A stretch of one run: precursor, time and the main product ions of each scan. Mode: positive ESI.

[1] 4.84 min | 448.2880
432.2325 36.9%; 415.2714 38.7%
355.1652 33.1%; 329.2479 46.2%
325.0913 37.5%; 298.1537 43.1%
291.1619 38.1%; 280.2554 49.4%
245.1382 100.0%; 229.0019 37.5%
189.1149 34.4%; 165.1273 42.5%
133.1016 38.1%; 132.0692 35.6%

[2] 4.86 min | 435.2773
433.2186 75.0%; 399.2447 100.0%
396.8854 65.5%; 382.2703 60.7%
349.0366 56.0%; 313.1738 54.8%
288.9173 58.3%; 287.0922 67.8%
259.1466 53.6%; 250.1381 71.4%
243.1543 71.4%; 183.1000 54.8%
173.0915 76.2%; 149.0932 59.5%

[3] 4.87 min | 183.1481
183.1493 43.7%; 177.9770 46.8%
165.0914 37.3%; 159.9712 45.2%
156.1378 100.0%; 109.0980 42.1%
100.0795 44.4%; 97.9708 46.8%
97.0638 36.5%

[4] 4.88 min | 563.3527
563.3505 100.0%; 561.3399 74.1%
519.2905 41.5%; 401.0664 48.1%
385.2337 41.5%; 338.1115 47.4%
293.1087 41.5%; 277.1424 44.4%
263.1269 43.0%; 217.1401 40.7%
209.1576 43.0%; 125.0976 46.7%
111.9107 57.8%; 111.0774 51.1%

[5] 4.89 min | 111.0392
100.0418 44.1%; 99.0085 84.7%
91.0285 100.0%; 79.0186 81.4%

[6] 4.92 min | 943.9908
943.9914 100.0%; 940.7471 36.9%
883.6203 56.1%; 864.3210 37.6%
779.9778 36.9%; 731.2790 42.0%
702.0271 34.4%; 701.4531 33.8%
560.1362 35.7%; 400.2347 38.2%
332.9445 35.0%; 326.1349 36.9%
292.1701 34.4%; 207.0698 42.0%

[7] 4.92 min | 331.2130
297.2344 29.1%; 296.2310 26.8%
277.2151 28.6%; 232.1713 26.3%
208.1439 26.3%; 193.1326 31.9%
177.1716 25.3%; 157.0963 25.8%
153.0587 29.1%; 149.0610 100.0%
147.1383 33.3%; 141.0938 25.3%
121.1033 26.3%; 113.9217 41.3%

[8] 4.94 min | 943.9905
943.9964 100.0%; 941.4604 42.2%
891.1824 34.6%; 789.9975 34.1%
622.2096 29.7%; 535.1470 37.3%
488.1828 31.9%; 438.1167 29.2%
395.1089 30.3%; 355.1462 29.7%
209.0885 29.2%; 190.0755 29.2%
184.0722 29.2%; 183.1025 34.6%

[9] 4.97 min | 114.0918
114.0931 100.0%; 77.6516 18.5%

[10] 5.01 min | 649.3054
649.3104 100.0%; 647.3290 59.7%
630.3555 51.8%; 538.2097 56.2%
491.1082 50.9%; 475.4895 57.9%
371.1738 51.8%; 337.1071 59.7%
261.1379 55.3%; 251.1199 50.9%
200.0757 53.5%; 189.1148 51.8%
155.0723 53.5%; 151.0707 55.3%

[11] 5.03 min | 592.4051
555.3481 28.2%; 547.3611 26.9%
540.3591 33.8%; 539.3536 33.8%
456.2977 27.3%; 439.2713 38.5%
399.2388 38.9%; 336.0750 28.2%
295.1543 31.2%; 277.2218 26.5%
262.1089 33.8%; 227.1267 100.0%
221.1377 29.5%; 163.1204 32.9%

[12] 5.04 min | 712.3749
692.8976 73.9%; 477.2337 64.8%
459.0790 67.0%; 434.8980 76.1%
433.2075 98.9%; 316.1816 75.0%
309.0956 64.8%; 295.1543 75.0%
263.1462 69.3%; 231.1275 75.0%
184.0723 77.3%; 155.0687 100.0%
137.0941 65.9%; 118.0859 70.5%

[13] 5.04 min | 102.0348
97.0293 100.0%; 88.0239 43.4%
79.0787 25.0%; 79.0151 42.1%

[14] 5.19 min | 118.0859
118.0869 100.0%; 99.9542 9.0%

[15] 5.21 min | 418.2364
416.7145 73.4%; 397.9313 79.7%
378.1767 85.9%; 363.2086 68.7%
358.1496 81.2%; 336.2316 67.2%
293.2652 79.7%; 288.2080 67.2%
263.2010 93.7%; 255.1747 68.7%
211.1662 100.0%; 183.1064 93.7%
162.0937 68.7%; 133.1015 76.5%

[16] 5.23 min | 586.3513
571.3061 98.4%; 553.2907 89.0%
551.3907 95.3%; 549.3110 96.9%
542.3311 87.5%; 409.2892 96.9%
406.1583 90.6%; 383.2035 93.7%
343.1857 92.2%; 299.2014 100.0%
270.1283 93.7%; 203.1042 90.6%
191.1486 100.0%; 99.0441 98.4%

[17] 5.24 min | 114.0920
114.0932 100.0%; 96.0853 21.6%

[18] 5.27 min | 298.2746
298.2703 91.8%; 285.0041 71.2%
281.2597 67.1%; 280.2668 87.7%
256.2586 69.9%; 226.1857 75.3%
213.1090 69.9%; 185.0742 80.8%
167.1038 58.9%; 144.9330 65.7%
142.9439 60.3%; 133.0625 100.0%
102.0821 61.7%; 84.9614 71.2%

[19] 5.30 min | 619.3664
617.3683 92.3%; 616.1204 88.4%
515.4153 87.2%; 448.3113 82.0%
361.1580 84.6%; 312.2279 73.1%
249.2395 82.0%; 235.1492 78.2%
230.2488 85.9%; 191.1074 75.6%
187.0835 80.8%; 123.0846 89.7%
121.0705 78.2%; 99.8946 100.0%

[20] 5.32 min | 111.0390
109.0378 34.4%; 102.0440 7.9%
100.0298 7.9%; 99.0085 34.4%
97.0286 36.4%; 87.0019 100.0%

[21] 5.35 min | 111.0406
101.0344 53.6%; 99.0115 85.5%
88.0211 100.0%

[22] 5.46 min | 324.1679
322.2052 54.1%; 307.2427 57.4%
296.1388 46.7%; 281.1280 50.0%
259.1693 61.5%; 199.1013 51.7%
189.0875 45.9%; 177.0886 100.0%
176.0820 75.4%; 175.0770 50.8%
171.0800 78.7%; 161.0603 82.8%
133.0667 83.6%; 95.0861 63.1%

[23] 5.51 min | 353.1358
353.1382 100.0%; 351.2167 33.0%
337.2386 48.2%; 336.1990 37.5%
273.1493 39.3%; 213.1394 55.4%
203.1922 51.8%; 201.0696 45.5%
191.9081 52.7%; 161.1310 40.2%
145.1079 47.3%; 107.0850 41.1%
98.0594 54.4%; 91.0570 78.6%

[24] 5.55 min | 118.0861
118.4600 4.0%; 118.0862 100.0%
118.0320 4.0%; 117.1481 14.6%

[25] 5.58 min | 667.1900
665.4609 19.0%; 634.3832 17.4%
591.3578 16.8%; 547.0360 16.1%
393.1794 19.9%; 354.0751 27.9%
353.1265 19.0%; 353.0792 100.0%
339.2788 15.8%; 294.2809 17.1%
201.1458 16.8%; 142.1016 20.9%
117.0880 19.3%; 95.0842 18.4%

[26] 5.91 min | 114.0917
114.3167 5.1%; 114.1893 10.3%
114.0918 100.0%; 114.0427 16.7%
114.0215 27.8%

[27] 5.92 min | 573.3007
555.3530 32.1%; 509.2606 37.0%
429.2004 39.7%; 357.1425 32.1%
325.2528 46.7%; 313.3040 37.0%
313.2736 100.0%; 274.9133 36.4%
259.1598 36.4%; 245.1611 35.9%
230.1406 44.6%; 218.1623 30.4%
179.1034 28.8%; 145.1032 32.6%

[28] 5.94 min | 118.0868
118.0862 100.0%; 82.0117 13.4%

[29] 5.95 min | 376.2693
371.2007 50.0%; 359.2907 63.9%
359.2478 94.4%; 357.1461 57.4%
342.1813 61.1%; 339.2458 47.2%
313.1984 100.0%; 259.1693 54.6%
217.1409 98.1%; 189.1148 58.3%
171.1017 52.8%; 133.0855 48.1%
107.0850 55.6%; 91.0418 63.9%

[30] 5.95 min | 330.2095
328.3287 43.1%; 313.1819 67.1%
296.2346 43.8%; 290.0876 37.7%
277.2650 41.8%; 266.9231 36.3%
232.2374 44.5%; 231.2417 45.2%
191.1130 38.4%; 153.1326 48.6%
149.0596 100.0%; 143.1081 38.4%
113.0915 34.3%; 105.0316 37.0%

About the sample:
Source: Homo sapiens
Acquired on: maXis
Study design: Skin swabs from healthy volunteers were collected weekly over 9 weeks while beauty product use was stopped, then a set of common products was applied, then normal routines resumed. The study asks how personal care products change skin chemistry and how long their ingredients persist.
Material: skin swab, Face
Treatment: personal products resumed
Clinical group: healthy
Method: C18 positive ESI, maXis Q-TOF
Time: week 9
Title: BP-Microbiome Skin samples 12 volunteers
